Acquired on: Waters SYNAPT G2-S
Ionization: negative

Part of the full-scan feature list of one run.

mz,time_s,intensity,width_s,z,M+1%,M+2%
262.112,190,8.1e2,6,-,-,-
417.179,190,6.5e2,5,-,-,-
177.056,190,2.1e2,34,-,-,-
219.996,190,1.6e2,8,-,-,-
266.140,191,9.3e2,3,-,-,-
243.123,191,7.5e2,8,-,-,-
447.188,191,5.1e2,6,-,-,-
431.194,191,3.6e2,13,-,-,-
383.132,192,2.2e3,4,-,-,-
278.106,192,1.7e3,5,-,-,-
248.093,192,1.7e3,4,-,-,-
358.151,192,1.6e3,4,-,-,-
403.197,192,1.5e3,4,-,-,-
363.165,192,1.4e3,7,1,14,-
171.102,192,1.0e3,4,-,-,-
276.091,192,8.0e2,4,-,-,-
273.170,192,4.3e2,12,-,-,-
299.107,192,4.1e2,16,-,-,-
199.134,192,3.8e2,4,-,-,-
162.022,192,3.4e2,5,-,-,-
350.160,192,3.1e2,5,-,-,-
382.192,192,2.4e2,4,-,-,-
299.149,192,2.0e2,21,-,-,-
137.060,192,2.0e2,7,-,-,-
185.118,192,2.0e2,13,-,-,-
547.152,192,1.9e2,6,-,-,-
395.031,192,1.8e2,8,-,-,-
428.198,192,1.3e2,9,-,-,-
272.054,193,1.2e3,4,-,-,-
417.213,193,6.1e2,5,-,-,-
439.160,193,5.7e2,5,-,-,-
223.061,193,5.0e2,6,-,-,-
226.108,193,4.7e2,6,-,-,-
256.118,193,4.6e2,3,-,-,-
595.130,193,4.0e2,19,-,-,-
348.144,193,3.5e2,8,-,-,-
212.093,193,3.2e2,5,-,-,-
333.192,193,2.4e2,12,-,-,-
431.227,193,2.4e2,7,-,-,-
285.134,193,2.2e2,14,-,-,-
124.007,193,1.7e2,16,-,-,-
282.989,193,1.6e2,11,-,-,-
123.045,194,2.2e3,20,1,12,-
195.114,194,2.0e3,4,-,-,-
217.144,194,1.8e3,4,-,-,-
240.124,194,1.7e3,6,-,-,-
403.162,194,6.0e2,4,-,-,-
433.208,194,2.7e2,6,-,-,-
550.153,194,2.6e2,8,-,-,-
260.149,194,2.3e2,8,-,-,-
225.112,194,1.4e2,9,-,-,-
320.118,195,2.3e3,10,1,20,-
271.155,195,1.5e3,4,-,-,-
347.172,195,1.5e3,5,-,-,-
385.150,195,1.0e3,4,-,-,-
287.187,195,4.2e2,4,-,-,-
375.166,195,3.3e2,8,-,-,-
223.081,195,3.0e2,13,-,-,-
342.101,195,2.9e2,13,-,-,-
285.041,195,2.1e2,7,-,-,-
265.106,195,2.1e2,6,-,-,-
311.148,195,1.7e2,10,-,-,-
379.178,195,1.6e2,15,-,-,-
343.015,195,1.5e2,18,-,-,-
435.225,196,9.8e2,4,-,-,-
508.222,196,5.8e2,4,-,-,-
193.034,196,5.1e2,5,-,-,-
402.995,196,5.0e2,23,-,-,-
284.150,196,3.0e2,8,-,-,-
243.160,196,2.8e2,6,-,-,-
335.172,196,2.7e2,4,-,-,-
290.067,196,2.2e2,12,-,-,-
230.085,196,1.7e2,8,-,-,-
419.188,196,1.6e2,11,-,-,-
267.030,197,1.6e3,6,-,-,-
433.114,197,7.1e2,5,-,-,-
475.090,197,5.8e2,5,-,-,-
389.181,197,4.6e2,9,-,-,-
511.051,197,3.9e2,5,-,-,-
455.095,197,2.2e2,7,-,-,-
283.063,197,1.8e2,5,-,-,-
145.930,197,1.7e2,19,-,-,-
222.077,198,2.3e3,21,-,-,-
891.162,198,1.3e3,5,-,-,-
258.135,198,1.3e3,5,1,23,-
359.135,198,9.4e2,6,-,-,-
483.033,198,8.2e2,7,-,-,-
418.209,198,7.3e2,6,-,-,-
689.082,198,4.8e2,5,-,-,-
529.030,198,3.8e2,7,-,-,-
543.048,198,3.8e2,6,-,-,-
441.177,198,3.2e2,8,-,-,-
681.209,198,2.3e2,9,-,-,-
435.217,198,2.3e2,9,-,-,-
402.999,198,2.1e2,9,-,-,-
419.229,200,7.8e2,5,-,-,-
403.201,200,4.0e2,11,-,-,-
216.123,200,1.8e2,5,-,-,-
224.093,201,1.1e3,3,-,-,-
421.028,201,6.2e2,4,-,-,-
